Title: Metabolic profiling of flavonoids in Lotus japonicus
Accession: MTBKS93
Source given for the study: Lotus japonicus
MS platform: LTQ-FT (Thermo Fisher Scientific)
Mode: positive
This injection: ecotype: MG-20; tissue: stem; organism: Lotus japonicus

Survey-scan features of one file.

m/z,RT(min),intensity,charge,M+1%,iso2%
457.199,43.20,2.9e4,1,21,8
228.603,43.20,1.4e4,2,18,-
479.180,43.20,7.7e3,1,24,-
560.147,43.22,3.1e4,-,-,-
562.144,43.22,1.8e4,1,25,67
552.153,43.22,1.3e4,1,25,-
681.276,43.23,1.1e4,1,52,-
689.245,43.23,8.5e3,-,-,-
304.641,43.27,9.9e3,2,37,-
982.354,43.27,8.3e3,-,-,-
587.176,43.27,7.5e3,-,-,-
1042.391,43.29,1.9e4,1,51,15
1047.346,43.29,1.1e4,1,55,-
308.000,43.30,1.8e4,-,-,-
1106.546,43.34,7.3e3,-,-,-
882.281,43.40,1.4e4,1,46,-
841.291,43.42,1.2e4,1,50,-
235.180,43.44,3.1e4,-,-,-
271.188,43.45,2.7e4,-,-,-
249.206,43.45,2.5e4,-,-,-
479.760,43.47,8.8e3,-,-,-
840.271,43.47,8.4e3,-,-,-
585.772,43.48,2.2e4,-,-,-
1077.546,43.48,1.4e4,-,-,-
1323.396,43.48,1.0e4,1,66,-
735.144,43.48,8.7e3,-,-,-
311.995,43.48,7.5e3,-,-,-
797.468,43.50,1.4e4,-,-,-
1110.536,43.50,1.2e4,-,-,-
1092.022,43.50,1.1e4,-,-,-
651.410,43.50,1.0e4,-,-,-
982.506,43.50,7.9e3,-,-,-
546.033,43.50,7.3e3,-,-,-
615.389,43.51,3.2e4,1,51,-
751.117,43.51,2.9e4,1,31,-
357.113,43.51,2.4e4,2,30,-
763.106,43.51,2.1e4,1,34,-
633.400,43.51,2.1e4,1,45,-
457.368,43.51,1.9e4,1,35,-
421.347,43.51,1.6e4,-,-,-
661.177,43.51,1.2e4,-,-,-
503.155,43.51,1.1e4,-,-,-
1122.518,43.51,1.1e4,2,117,-
1118.522,43.51,9.3e3,2,112,-
304.641,43.51,9.2e3,2,40,-
1415.369,43.51,8.8e3,1,82,-
1100.076,43.51,8.4e3,-,-,-
643.166,43.51,8.1e3,-,-,-
1067.439,43.51,7.8e3,-,-,-
271.188,43.53,3.1e4,-,-,-
235.180,43.53,3.0e4,-,-,-
597.379,43.53,2.8e4,1,43,-
1410.414,43.53,2.0e4,1,86,29
753.478,43.53,1.9e4,1,46,-
1073.552,43.53,1.4e4,1,67,-
747.432,43.53,9.0e3,1,48,-
348.599,43.53,8.4e3,-,-,-
439.350,43.53,7.7e3,-,-,-
913.353,43.53,7.3e3,2,112,-
941.510,43.55,2.7e4,1,55,-
521.165,43.55,1.5e4,1,38,-
485.144,43.55,1.2e4,-,-,-
218.311,43.55,9.8e3,-,-,-
357.109,43.55,9.8e3,2,35,-
679.187,43.55,9.4e3,1,54,-
1078.550,43.55,8.8e3,-,-,-
1104.544,43.55,8.0e3,-,-,-
1091.659,43.55,7.9e3,-,-,-
1159.011,43.55,7.6e3,-,-,-
1105.575,43.55,7.5e3,1,72,-
459.215,43.56,1.8e4,1,31,-
1305.471,43.56,1.4e4,-,-,-
960.491,43.56,1.2e4,-,-,-
1119.526,43.56,8.5e3,-,-,-
1104.061,43.56,8.3e3,-,-,-
364.526,43.56,8.3e3,-,-,-
1237.621,43.58,3.0e4,1,56,30
1102.554,43.58,2.9e4,2,137,-
273.141,43.58,1.5e4,-,-,-
1100.577,43.58,1.4e4,1,36,-
472.747,43.58,1.2e4,2,43,-
479.754,43.58,1.1e4,2,42,-
1111.539,43.58,9.8e3,-,-,-
480.263,43.58,9.0e3,-,-,-
218.512,43.58,7.5e3,-,-,-
472.754,43.60,2.5e4,2,51,-
1111.038,43.60,1.5e4,-,-,-
218.312,43.60,1.4e4,-,-,-
593.758,43.60,1.1e4,-,-,-
363.847,43.60,9.9e3,3,46,-
218.315,43.60,9.7e3,-,-,-
815.991,43.60,9.6e3,-,-,-
364.521,43.60,9.0e3,-,-,-
218.314,43.60,8.8e3,-,-,-
229.611,43.60,8.0e3,-,-,-
1147.522,43.60,7.5e3,-,-,-
1199.482,43.61,3.0e4,1,58,72
309.998,43.61,2.6e4,-,-,-
273.142,43.61,1.6e4,-,-,-
1203.479,43.61,1.6e4,1,37,-
